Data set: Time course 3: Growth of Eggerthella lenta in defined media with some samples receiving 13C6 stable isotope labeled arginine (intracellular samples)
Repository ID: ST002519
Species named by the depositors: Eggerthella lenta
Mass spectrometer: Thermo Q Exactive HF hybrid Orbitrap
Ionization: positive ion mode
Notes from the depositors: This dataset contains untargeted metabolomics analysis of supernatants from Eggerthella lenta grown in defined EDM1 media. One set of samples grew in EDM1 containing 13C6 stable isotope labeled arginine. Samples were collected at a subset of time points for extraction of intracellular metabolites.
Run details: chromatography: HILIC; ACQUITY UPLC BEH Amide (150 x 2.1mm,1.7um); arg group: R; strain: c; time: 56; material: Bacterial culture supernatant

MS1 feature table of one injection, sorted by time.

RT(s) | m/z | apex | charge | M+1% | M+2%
517 | 78.0422 | 5.9e4 | - | - | -
517 | 158.0210 | 5.4e4 | - | - | -
517 | 214.2116 | 4.3e4 | - | - | -
517 | 208.1699 | 3.7e4 | - | - | -
517 | 156.1498 | 3.3e4 | - | - | -
518 | 214.9769 | 7.8e4 | - | - | -
519 | 231.1109 | 1.3e5 | - | - | -
519 | 214.2037 | 4.7e4 | - | - | -
520 | 196.1835 | 7.0e4 | - | - | -
520 | 494.8124 | 3.9e5 | 1 | 14 | -
520 | 196.1657 | 3.9e5 | 1 | 24 | -
520 | 95.0492 | 2.7e5 | - | - | -
520 | 158.0241 | 1.4e5 | - | - | -
520 | 453.7854 | 9.5e4 | - | - | -
520 | 470.8124 | 8.9e4 | - | - | -
520 | 492.8169 | 8.4e4 | - | - | -
520 | 521.7730 | 5.8e4 | - | - | -
520 | 159.0266 | 4.8e4 | - | - | -
521 | 105.0448 | 1.7e5 | - | - | -
521 | 216.0807 | 1.0e5 | - | - | -
521 | 158.0195 | 5.6e4 | - | - | -
521 | 216.0735 | 5.5e4 | - | - | -
521 | 260.1512 | 4.0e4 | - | - | -
521 | 159.1493 | 3.2e4 | - | - | -
521 | 536.1662 | 3.2e4 | - | - | -
522 | 92.0370 | 1.7e5 | - | - | -
522 | 139.0503 | 4.7e4 | - | - | -
523 | 84.0445 | 7.8e4 | - | - | -
523 | 198.1956 | 5.9e4 | - | - | -
523 | 141.9836 | 3.2e4 | - | - | -
524 | 237.1602 | 9.6e4 | - | - | -
524 | 213.2076 | 8.9e4 | - | - | -
524 | 60.0446 | 3.4e5 | - | - | -
524 | 214.1089 | 2.8e5 | - | - | -
524 | 88.0758 | 1.9e5 | - | - | -
524 | 92.0370 | 1.6e5 | - | - | -
524 | 100.1122 | 1.4e5 | - | - | -
524 | 111.0918 | 1.3e5 | - | - | -
524 | 274.2744 | 5.1e4 | - | - | -
524 | 196.1878 | 4.5e4 | - | - | -
524 | 182.1654 | 3.7e4 | - | - | -
524 | 87.0441 | 3.1e4 | - | - | -
525 | 90.0551 | 4.1e5 | - | - | -
525 | 70.0653 | 3.0e5 | - | - | -
525 | 95.0492 | 2.9e5 | - | - | -
525 | 120.1035 | 2.9e5 | - | - | -
525 | 214.1156 | 1.9e5 | - | - | -
525 | 142.0039 | 1.9e5 | - | - | -
525 | 196.1803 | 1.9e5 | - | - | -
525 | 142.0864 | 1.9e5 | - | - | -
525 | 102.1279 | 1.4e5 | - | - | -
525 | 130.1592 | 7.4e4 | - | - | -
525 | 172.1528 | 6.3e4 | - | - | -
525 | 195.1232 | 6.0e4 | - | - | -
525 | 196.1178 | 5.3e4 | - | - | -
525 | 140.9971 | 4.3e4 | - | - | -
525 | 160.0738 | 4.1e4 | - | - | -
525 | 365.9976 | 3.3e4 | - | - | -
526 | 214.0671 | 2.7e5 | - | - | -
526 | 220.0668 | 2.6e5 | - | - | -
526 | 177.1001 | 1.9e5 | - | - | -
526 | 405.1184 | 1.8e5 | - | - | -
526 | 271.0490 | 1.7e5 | - | - | -
526 | 114.0551 | 1.4e5 | - | - | -
526 | 395.1631 | 1.1e5 | - | - | -
526 | 181.1389 | 1.1e5 | - | - | -
526 | 427.1002 | 1.1e5 | - | - | -
526 | 133.0973 | 8.6e4 | - | - | -
526 | 199.0823 | 8.4e4 | - | - | -
526 | 130.0976 | 5.2e4 | - | - | -
526 | 404.1105 | 4.2e4 | - | - | -
526 | 218.0844 | 3.7e4 | - | - | -
526 | 628.8858 | 3.6e4 | - | - | -
526 | 146.0272 | 3.4e4 | - | - | -
526 | 141.0658 | 3.5e4 | - | - | -
527 | 214.0297 | 2.7e5 | - | - | -
528 | 90.0550 | 3.4e5 | - | - | -
528 | 298.0099 | 1.1e5 | - | - | -
528 | 215.1052 | 9.6e4 | - | - | -
528 | 227.2196 | 3.1e4 | - | - | -
530 | 214.0496 | 5.1e4 | - | - | -
530 | 106.0498 | 4.1e4 | - | - | -
530 | 100.0775 | 3.7e4 | - | - | -
530 | 150.0584 | 1.5e5 | - | - | -
530 | 196.1527 | 6.2e4 | - | - | -
530 | 214.1391 | 5.8e4 | - | - | -
530 | 73.0888 | 3.2e4 | - | - | -
530 | 650.3977 | 3.1e4 | - | - | -
531 | 159.0267 | 4.8e4 | - | - | -
531 | 142.9913 | 3.1e4 | - | - | -
531 | 214.1121 | 2.8e5 | - | - | -
531 | 105.0448 | 1.7e5 | - | - | -
531 | 209.0923 | 3.5e4 | - | - | -
531 | 140.0820 | 3.2e4 | - | - | -
532 | 162.9072 | 4.6e4 | - | - | -
532 | 215.0773 | 4.6e4 | - | - | -
532 | 213.9735 | 3.9e4 | - | - | -
533 | 107.9669 | 9.8e4 | - | - | -
533 | 196.2197 | 6.6e4 | - | - | -
533 | 199.9754 | 6.4e4 | - | - | -
533 | 196.1657 | 3.5e5 | 1 | 22 | -
533 | 60.0446 | 3.1e5 | - | - | -
533 | 195.1236 | 4.6e4 | - | - | -
533 | 172.9567 | 4.2e4 | - | - | -
533 | 274.2743 | 3.7e4 | - | - | -
534 | 214.0638 | 1.4e5 | - | - | -
534 | 90.9767 | 9.4e4 | - | - | -
534 | 214.0441 | 7.5e4 | - | - | -
534 | 214.1228 | 6.4e4 | - | - | -
534 | 78.0422 | 4.5e4 | - | - | -
534 | 106.0498 | 3.5e4 | - | - | -
534 | 76.0757 | 3.2e4 | - | - | -
535 | 130.0864 | 1.7e5 | - | - | -
535 | 214.0557 | 7.1e4 | - | - | -
535 | 606.8720 | 3.3e4 | - | - | -
535 | 198.1769 | 2.5e5 | - | - | -
535 | 209.9460 | 5.7e4 | - | - | -
537 | 196.1554 | 8.0e4 | - | - | -
537 | 214.0503 | 5.6e4 | - | - | -
537 | 215.0777 | 4.6e4 | - | - | -
537 | 208.1806 | 3.5e4 | - | - | -
537 | 115.0948 | 3.1e4 | - | - | -
537 | 157.0838 | 8.1e4 | - | - | -
537 | 215.0807 | 7.6e4 | - | - | -
538 | 60.0446 | 3.2e5 | - | - | -
538 | 92.0370 | 1.9e5 | - | - | -
539 | 214.1191 | 9.8e4 | - | - | -
539 | 304.8943 | 6.8e4 | - | - | -
539 | 562.3444 | 5.0e4 | - | - | -
539 | 250.1779 | 3.9e4 | - | - | -
539 | 206.0668 | 3.9e4 | - | - | -
539 | 218.2121 | 3.8e4 | - | - | -
539 | 215.1569 | 3.4e4 | - | - | -
539 | 160.0311 | 3.1e4 | - | - | -
539 | 90.0551 | 3.7e5 | 1 | 5 | -
539 | 70.0653 | 2.0e5 | - | - | -
539 | 214.9720 | 1.7e5 | - | - | -
539 | 132.1046 | 5.0e4 | - | - | -
539 | 287.8891 | 4.7e4 | - | - | -
539 | 168.9198 | 3.6e4 | - | - | -
540 | 100.0783 | 3.4e4 | - | - | -
541 | 60.0446 | 3.5e5 | - | - | -
541 | 75.0999 | 2.1e5 | - | - | -
541 | 213.2129 | 1.7e5 | - | - | -
541 | 164.9301 | 9.9e4 | - | - | -
541 | 226.9514 | 5.1e4 | - | - | -
541 | 214.0405 | 4.9e4 | - | - | -
541 | 139.0502 | 3.6e4 | - | - | -
541 | 196.9434 | 3.5e4 | - | - | -
541 | 195.4000 | 3.4e4 | - | - | -
541 | 210.1848 | 3.4e4 | - | - | -
543 | 90.0551 | 4.1e5 | - | - | -
543 | 92.0370 | 2.3e5 | - | - | -
543 | 180.9897 | 4.1e4 | - | - | -
543 | 129.0659 | 3.4e4 | - | - | -
544 | 196.1656 | 3.6e5 | 1 | 25 | -
544 | 95.0492 | 3.0e5 | - | - | -
544 | 119.0692 | 2.8e5 | - | - | -
544 | 216.0806 | 1.3e5 | - | - | -
544 | 215.0808 | 9.3e4 | - | - | -
544 | 78.0422 | 5.9e4 | - | - | -
545 | 314.8503 | 4.5e4 | - | - | -
545 | 183.9890 | 3.9e4 | - | - | -
545 | 227.2196 | 3.7e4 | - | - | -
545 | 60.0446 | 3.3e5 | - | - | -
545 | 105.0449 | 1.9e5 | - | - | -
546 | 214.0464 | 6.5e4 | - | - | -
546 | 215.0775 | 5.7e4 | - | - | -
546 | 216.0735 | 5.0e4 | - | - | -
546 | 274.2743 | 4.7e4 | - | - | -
546 | 139.0503 | 4.1e4 | - | - | -
546 | 151.0965 | 3.1e4 | - | - | -
547 | 111.0918 | 1.3e5 | - | - | -
548 | 105.0448 | 1.5e5 | - | - | -
548 | 196.1796 | 1.5e5 | - | - | -
548 | 352.0638 | 6.1e4 | - | - | -
548 | 242.8740 | 4.2e4 | - | - | -
548 | 60.0446 | 3.4e5 | - | - | -
548 | 214.0307 | 2.8e5 | - | - | -
548 | 201.9763 | 4.7e4 | - | - | -
549 | 100.0775 | 3.6e4 | - | - | -
550 | 75.0999 | 1.9e5 | - | - | -
550 | 213.2075 | 7.9e4 | - | - | -
550 | 214.0525 | 7.0e4 | - | - | -
550 | 210.1972 | 4.1e4 | - | - | -
550 | 223.0545 | 3.9e4 | - | - | -
550 | 84.9597 | 3.2e4 | - | - | -
550 | 183.1499 | 3.1e4 | - | - | -
550 | 218.2120 | 3.1e4 | - | - | -
550 | 70.0652 | 1.8e5 | - | - | -
550 | 111.0918 | 1.3e5 | - | - | -
550 | 132.1045 | 5.6e4 | - | - | -
551 | 120.1035 | 2.8e5 | - | - | -
551 | 214.1121 | 2.5e5 | - | - | -
551 | 214.1506 | 2.4e5 | - | - | -
551 | 214.1238 | 1.2e5 | - | - | -
552 | 214.1361 | 4.5e4 | - | - | -
552 | 343.2122 | 4.3e4 | - | - | -
552 | 215.1504 | 3.6e4 | - | - | -
552 | 215.0742 | 3.5e4 | - | - | -
